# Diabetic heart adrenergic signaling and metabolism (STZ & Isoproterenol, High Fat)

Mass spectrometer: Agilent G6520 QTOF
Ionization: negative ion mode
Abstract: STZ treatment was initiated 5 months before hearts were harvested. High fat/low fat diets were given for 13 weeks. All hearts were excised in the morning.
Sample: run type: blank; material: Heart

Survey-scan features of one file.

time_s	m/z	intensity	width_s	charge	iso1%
1168	154.947	2.5e3	8	-	-
1168	698.997	1.9e3	14	-	-
1168	699.988	1.8e3	16	1	67
1169	370.969	2.6e3	9	-	-
1169	424.941	1.3e3	14	-	-
1170	356.977	3.9e3	22	1	19
1170	138.989	1.4e3	8	-	-
1171	719.972	1.6e3	24	-	-
1172	239.989	2.3e3	14	-	-
1172	396.941	1.5e3	14	-	-
1173	240.990	6.0e3	16	-	-
1173	317.969	2.9e3	11	-	-
1173	279.110	1.9e3	12	-	-
1174	198.946	5.0e3	20	-	-
1174	392.930	2.1e3	15	-	-
1174	74.019	1.4e3	13	-	-
1175	313.956	3.2e3	12	-	-
1175	239.022	2.3e3	42	-	-
1175	235.979	1.8e3	13	-	-
1175	116.952	1.7e3	40	-	-
1177	319.966	1.6e3	15	-	-
1177	159.006	1.6e3	72	-	-
1179	129.012	2.0e3	13	-	-
1180	249.995	1.9e3	13	-	-
1180	85.024	1.6e3	13	-	-
1181	327.970	3.4e3	12	-	-
1181	367.067	1.6e3	8	-	-
1181	103.034	1.4e3	10	-	-
1182	356.970	2.8e3	13	-	-
1182	285.028	1.5e3	33	-	-
1182	251.991	1.4e3	9	-	-
1183	87.003	1.5e3	16	-	-
1185	260.996	1.6e3	13	-	-
1186	175.027	4.8e3	7	-	-
1186	484.937	1.4e3	40	-	-
1188	113.018	1.6e3	11	-	-
1188	112.037	1.4e3	12	-	-
1188	267.021	1.3e3	34	-	-
1189	433.278	1.9e3	124	-	-
1190	468.960	1.6e3	29	-	-
1191	390.976	4.4e3	10	-	-
1192	259.010	4.8e3	12	-	-
1192	165.031	2.0e3	11	-	-
1192	286.899	2.0e3	14	-	-
1192	96.964	1.6e3	11	-	-
1193	360.954	1.8e3	10	-	-
1194	282.995	3.9e3	8	-	-
1194	170.824	2.0e3	35	-	-
1194	407.263	2.0e3	136	-	-
1194	311.996	1.7e3	13	-	-
1195	229.001	2.1e3	10	-	-
1195	208.925	1.8e3	11	-	-
1195	168.826	1.4e3	14	-	-
1196	643.067	1.7e3	40	1	38
1198	382.084	1.4e3	9	-	-
1199	138.960	2.7e3	8	-	-
1199	111.002	1.6e3	7	-	-
1200	172.997	2.7e3	7	-	-
1201	187.064	1.4e3	15	-	-
1202	463.936	4.4e3	15	-	-
1202	293.075	4.1e3	16	1	16
1202	448.961	4.1e3	18	-	-
1202	136.929	3.5e3	34	1	15
1202	305.020	1.9e3	18	-	-
1203	134.907	3.9e3	18	-	-
1203	470.941	1.6e3	18	1	35
1203	157.090	1.5e3	16	-	-
1203	1017.930	1.4e3	15	-	-
1204	216.898	3.2e3	13	-	-
1204	391.017	3.0e3	5	-	-
1204	283.010	1.6e3	14	-	-
1204	413.001	1.4e3	17	-	-
1205	174.928	3.4e3	11	-	-
1205	247.081	3.4e3	17	-	-
1205	96.954	3.0e3	11	-	-
1205	359.023	2.3e3	9	-	-
1205	485.917	1.8e3	18	-	-
1206	273.058	2.5e3	15	-	-
1206	464.937	1.8e3	16	-	-
1206	370.061	1.5e3	13	1	37
1208	411.003	5.0e3	18	1	33
1208	272.995	3.7e3	16	1	17
1208	253.902	1.8e3	13	-	-
1208	194.901	1.7e3	13	-	-
1208	254.900	1.7e3	15	-	-
1209	159.105	2.6e3	17	-	-
1209	330.877	2.2e3	15	-	-
1209	203.093	1.5e3	16	-	-
1209	307.063	1.4e3	19	-	-
1211	432.984	2.6e3	20	-	-
1212	390.984	1.6e3	21	-	-
1213	267.031	1.6e3	40	-	-
1214	246.981	2.1e3	20	-	-
1214	337.018	2.1e3	42	-	-
1214	262.993	1.7e3	43	-	-
1214	357.072	1.4e3	31	-	-
1216	223.046	1.6e3	38	-	-
1216	336.883	1.6e3	19	-	-
1220	154.939	5.3e3	62	-	-
1220	367.911	1.6e3	13	-	-
1220	269.931	1.4e3	7	-	-
1221	287.940	5.5e3	11	-	-
1221	270.927	3.8e3	11	1	21
1221	348.901	2.3e3	10	1	25
1221	210.960	2.1e3	7	-	-
1221	351.996	1.4e3	11	-	-
1222	197.947	2.1e3	12	-	-
1222	192.951	1.3e3	13	-	-
1224	175.031	3.7e3	37	-	-
1224	258.909	3.0e3	47	-	-
1226	336.022	2.6e3	37	-	-
1226	233.913	2.0e3	14	-	-
1226	174.818	1.9e3	17	-	-
1227	170.824	4.0e3	15	-	-
1227	172.821	3.5e3	16	-	-
1227	286.898	3.2e3	14	-	-
1227	394.952	2.8e3	20	1	39
1227	168.827	2.6e3	15	-	-
1227	208.924	2.4e3	17	-	-
1227	158.019	1.6e3	12	-	-
1227	210.920	1.4e3	4	-	-
1228	234.910	1.8e3	15	-	-
1229	558.043	2.2e3	13	1	26
1229	436.960	1.8e3	15	-	-
1229	166.006	1.4e3	4	-	-
1230	122.017	3.1e3	6	-	-
1231	615.080	1.8e3	8	1	46
1231	368.019	1.7e3	4	-	-
1231	383.039	1.7e3	9	-	-
1232	360.058	3.7e3	8	-	-
1232	247.081	2.8e3	6	-	-
1232	159.105	2.4e3	5	-	-
1232	273.060	1.6e3	5	-	-
1233	444.014	2.8e3	7	-	-
1233	481.014	2.2e3	6	-	-
1233	465.994	2.1e3	8	-	-
1234	459.032	2.7e3	7	-	-
1234	448.971	1.6e3	26	-	-
1236	441.966	4.3e3	24	-	-
1236	118.944	3.2e3	25	-	-
1236	426.990	2.6e3	21	-	-
1236	220.890	1.5e3	30	-	-
1237	236.891	4.6e3	21	-	-
1237	561.920	2.1e3	20	-	-
1237	296.863	1.7e3	17	-	-
1237	356.845	1.5e3	21	-	-
1238	178.955	2.0e3	29	-	-
1238	434.840	1.5e3	15	-	-
1239	411.013	5.3e3	22	1	29
1239	96.963	1.9e3	22	-	-
1239	352.844	1.6e3	17	-	-
1239	334.859	1.4e3	19	-	-
1240	336.872	3.4e3	20	-	-
1240	113.930	2.2e3	9	-	-
1240	136.937	1.6e3	7	-	-
1241	78.954	5.3e3	25	-	-
1241	176.927	5.0e3	18	-	-
1241	432.994	2.6e3	25	-	-
1241	121.022	2.3e3	6	-	-
1241	134.914	1.6e3	25	-	-
1241	479.919	1.4e3	24	-	-
1242	314.883	3.7e3	20	-	-
1244	254.901	2.4e3	22	-	-
1244	158.930	1.5e3	20	-	-
1245	463.946	3.7e3	29	1	24
1245	232.898	2.5e3	4	-	-
1245	389.037	1.7e3	8	-	-
1246	430.999	4.2e3	10	1	18
1246	333.025	3.4e3	12	1	19
1246	203.092	1.8e3	11	-	-
1246	276.882	1.5e3	17	-	-
1247	159.104	3.0e3	12	-	-
1247	273.061	2.2e3	12	-	-
1247	490.965	2.1e3	8	1	24
1247	157.089	1.8e3	11	-	-
1247	187.062	1.5e3	15	-	-
1248	247.081	3.9e3	11	-	-
1248	333.023	3.3e3	12	1	20
1248	156.925	1.6e3	20	-	-
1250	234.903	5.6e3	30	1	10
1251	294.871	2.1e3	16	-	-
1251	215.056	1.6e3	12	-	-
1251	307.061	1.3e3	15	-	-
1252	312.879	2.9e3	17	1	19
1254	252.911	1.9e3	28	-	-
1256	262.993	2.3e3	27	1	17
1259	505.194	2.4e3	11	1	28
1259	246.980	2.4e3	8	-	-
1274	168.827	3.1e3	36	-	-
1276	170.824	4.7e3	48	1	10
1277	246.981	2.0e3	12	-	-
1279	507.205	5.3e3	28	1	34
1281	174.819	2.2e3	47	-	-
1281	310.888	1.8e3	29	1	31
1284	136.930	2.7e3	47	-	-
1284	364.874	1.6e3	24	-	-
1285	174.943	1.8e3	10	-	-
1286	288.897	3.3e3	30	-	-
1286	174.942	1.6e3	12	-	-
1286	116.953	1.4e3	10	-	-
1291	138.933	2.0e3	123	-	-
1292	362.036	3.4e3	8	1	18
1294	274.869	4.0e3	13	-	-
1294	159.883	2.7e3	11	-	-
1294	117.922	1.6e3	8	-	-
1295	273.870	5.8e3	12	-	-
1295	350.846	5.5e3	12	-	-
1295	369.007	4.8e3	9	1	12
1295	135.887	3.6e3	8	-	-
1295	132.893	1.7e3	8	-	-
1295	270.878	1.7e3	15	-	-
1295	384.980	1.5e3	8	-	-
1296	192.901	3.8e3	13	-	-
1307	303.071	1.8e3	8	-	-
1310	315.039	2.5e3	25	-	-
1310	271.045	1.5e3	10	-	-
1311	289.054	1.8e3	10	-	-
1313	351.000	3.2e3	19	1	19
1314	273.061	4.4e3	11	1	16
1315	807.963	1.7e3	125	-	-
1315	262.991	1.5e3	13	-	-
1316	335.026	4.5e3	19	1	21
1318	247.080	2.4e3	13	-	-
1318	159.105	1.9e3	11	-	-
1322	174.944	1.5e3	30	-	-
1323	307.064	2.7e3	8	-	-
1324	288.898	3.5e3	43	-	-
1326	292.878	4.1e3	41	-	-
1327	208.924	4.1e3	43	-	-
1327	234.911	3.4e3	40	-	-
1329	233.913	3.9e3	42	-	-
1329	210.920	2.1e3	42	-	-
1329	214.904	1.8e3	42	-	-
1332	364.873	1.9e3	21	-	-
1333	310.888	2.3e3	41	1	26
1333	196.897	1.6e3	7	-	-
1334	145.006	1.4e3	9	-	-
1343	154.986	2.3e3	20	-	-
1343	117.011	1.4e3	11	-	-
1345	296.982	2.0e3	26	-	-
1346	116.018	1.8e3	24	-	-
1346	248.966	1.6e3	22	-	-
1347	212.989	5.3e3	21	-	-
1347	87.003	3.7e3	22	-	-
1349	147.021	4.1e3	24	1	15
1349	67.015	1.5e3	23	-	-
1349	168.998	1.4e3	20	-	-
1350	405.011	1.9e3	16	-	-
1350	270.946	1.6e3	17	-	-
1351	411.060	3.9e3	26	-	-
1351	228.963	1.6e3	16	-	-
1352	374.955	2.6e3	26	1	17
1353	425.076	1.8e3	26	-	-
1354	371.959	5.7e3	25	-	-
1354	373.956	4.5e3	25	-	-
1355	450.930	3.1e3	26	-	-
1357	767.310	1.9e3	31	-	-
1358	194.928	1.5e3	17	-	-
1360	766.808	2.6e3	30	-	-
1361	184.976	2.8e3	7	-	-
1362	206.957	2.0e3	8	-	-
1369	188.929	1.6e3	107	-	-
1370	204.902	1.6e3	116	-	-
1374	372.955	3.7e3	18	1	23
1375	238.975	2.5e3	6	-	-
1378	272.872	1.6e3	11	-	-
1379	194.896	2.3e3	13	-	-
1379	194.924	1.8e3	13	-	-
1382	234.911	3.8e3	251	-	-
1386	396.848	1.9e3	55	-	-
1386	196.894	1.8e3	254	-	-
1394	272.870	1.8e3	98	-	-
1396	372.955	2.2e3	31	-	-
1396	194.905	2.2e3	5	-	-
1397	697.249	2.1e3	13	2	56
1397	174.945	1.8e3	170	-	-
1397	168.972	1.4e3	8	-	-
1400	696.747	2.6e3	12	1	44
1400	257.912	1.7e3	59	-	-
1409	194.925	1.7e3	7	-	-
1411	204.903	1.5e3	76	-	-
1412	194.911	1.9e3	18	-	-
1419	210.919	2.0e3	137	-	-
1420	287.898	1.5e3	60	-	-
1424	310.888	2.3e3	238	-	-
1436	274.869	1.3e3	102	-	-
1441	364.874	1.8e3	100	-	-
1441	257.912	1.5e3	26	-	-
1442	287.899	1.6e3	90	-	-
1445	214.903	2.2e3	251	-	-
1447	447.985	2.1e3	11	1	18
1447	427.005	1.4e3	11	-	-
1450	299.992	1.7e3	113	-	-
1451	194.916	1.9e3	20	-	-
1451	262.993	1.4e3	22	-	-
1455	138.932	1.9e3	171	-	-
1457	344.989	5.0e3	15	-	-
1457	338.975	2.2e3	12	-	-
1459	320.049	2.9e3	10	1	17
1459	302.037	2.7e3	8	-	-
1486	462.049	3.0e3	12	-	-
1490	194.920	1.9e3	9	-	-
1492	257.913	1.6e3	45	-	-
1507	194.917	1.8e3	25	-	-
1525	364.873	1.9e3	140	-	-
1536	194.920	2.0e3	18	-	-
1539	194.916	1.8e3	9	-	-
1539	174.945	1.8e3	107	-	-
1540	292.878	4.2e3	240	-	-
1548	337.883	1.6e3	128	-	-
1549	336.884	4.7e3	229	-	-
1549	257.912	1.6e3	155	-	-
1549	259.909	1.5e3	244	-	-
1555	194.916	1.7e3	10	-	-
1558	173.948	2.2e3	259	-	-
1558	155.938	1.5e3	198	-	-
1559	198.944	2.3e3	390	-	-
1567	312.893	2.0e3	224	-	-
1572	136.928	3.9e3	270	-	-
1574	505.968	2.2e3	35	-	-
1575	194.913	1.8e3	22	-	-
1578	396.848	2.3e3	175	-	-
1578	262.993	1.9e3	220	-	-
1579	426.005	2.3e3	12	1	16
1582	274.868	1.5e3	137	-	-
1591	194.896	2.3e3	17	-	-
1596	258.977	5.5e3	11	1	14
1596	432.246	1.6e3	24	-	-
1597	288.896	3.8e3	255	1	18
1597	587.286	1.5e3	6	-	-
1597	179.025	1.3e3	13	-	-
1599	607.355	1.8e3	21	-	-
1600	208.923	4.9e3	264	-	-
1601	194.900	2.4e3	16	-	-
1603	233.913	4.0e3	258	-	-
1603	601.299	4.0e3	10	1	32
1603	461.261	1.9e3	43	-	-
1604	487.263	1.9e3	42	1	40
1604	156.939	1.4e3	70	-	-
1605	210.919	2.9e3	128	-	-
1605	407.262	1.8e3	17	-	-
1605	699.356	1.5e3	14	-	-
1606	447.257	1.3e3	49	-	-
1607	449.273	1.7e3	26	-	-
1609	157.114	1.9e3	12	-	-
1609	673.342	1.5e3	24	1	52
1609	617.325	1.5e3	26	-	-
1610	272.871	1.4e3	23	-	-
1611	213.069	1.8e3	10	-	-
1612	433.272	3.8e3	9	-	-
1613	407.260	2.2e3	51	1	27
1614	327.015	3.8e3	14	-	-
1615	433.220	5.2e3	9	-	-
1615	679.195	1.6e3	7	-	-
1616	326.021	2.1e3	16	-	-
1616	194.896	2.0e3	12	-	-
1618	464.164	1.7e3	8	-	-
1619	248.961	5.4e3	34	-	-
1619	399.035	2.8e3	16	1	31
1619	171.127	2.0e3	15	-	-
1621	330.963	1.7e3	11	-	-
1622	409.220	4.8e3	15	1	22
1622	194.905	1.9e3	6	-	-
1623	380.960	2.9e3	9	-	-
1624	983.965	1.7e3	41	-	-
1624	529.406	1.4e3	20	-	-
1625	435.238	3.5e3	14	1	31
1625	430.955	3.2e3	8	-	-
1626	291.071	1.6e3	10	-	-
1626	494.950	1.4e3	9	-	-
1627	480.952	2.7e3	8	-	-
1628	579.474	2.0e3	39	1	38
1630	555.419	2.3e3	28	1	48
1631	575.447	1.5e3	10	-	-
1632	597.216	1.4e3	12	-	-
1633	577.461	3.7e3	34	1	47
1633	531.421	2.1e3	26	1	38
1634	595.470	1.8e3	36	-	-
1634	309.160	1.4e3	10	-	-
1635	291.076	1.6e3	8	-	-
1636	533.435	1.9e3	32	-	-
1637	227.190	4.0e3	11	1	19
1637	551.446	1.4e3	38	-	-
1638	558.440	5.2e3	34	-	-
1638	467.108	2.1e3	19	1	38
1639	311.154	3.1e3	9	1	25
1639	241.205	3.0e3	9	-	-
1639	280.223	1.7e3	21	-	-
1640	293.166	4.2e3	8	-	-
1642	560.455	4.5e3	44	-	-
1643	325.170	4.1e3	12	1	27
1643	359.102	2.5e3	17	1	32
1644	603.938	1.5e3	246	-	-
1644	288.896	1.5e3	40	-	-
1644	307.181	1.4e3	7	-	-
1645	579.056	1.9e3	19	1	54
1645	433.265	1.6e3	7	-	-
1646	462.187	2.5e3	13	1	36
1646	339.185	1.9e3	10	-	-
1647	543.080	4.0e3	16	1	50
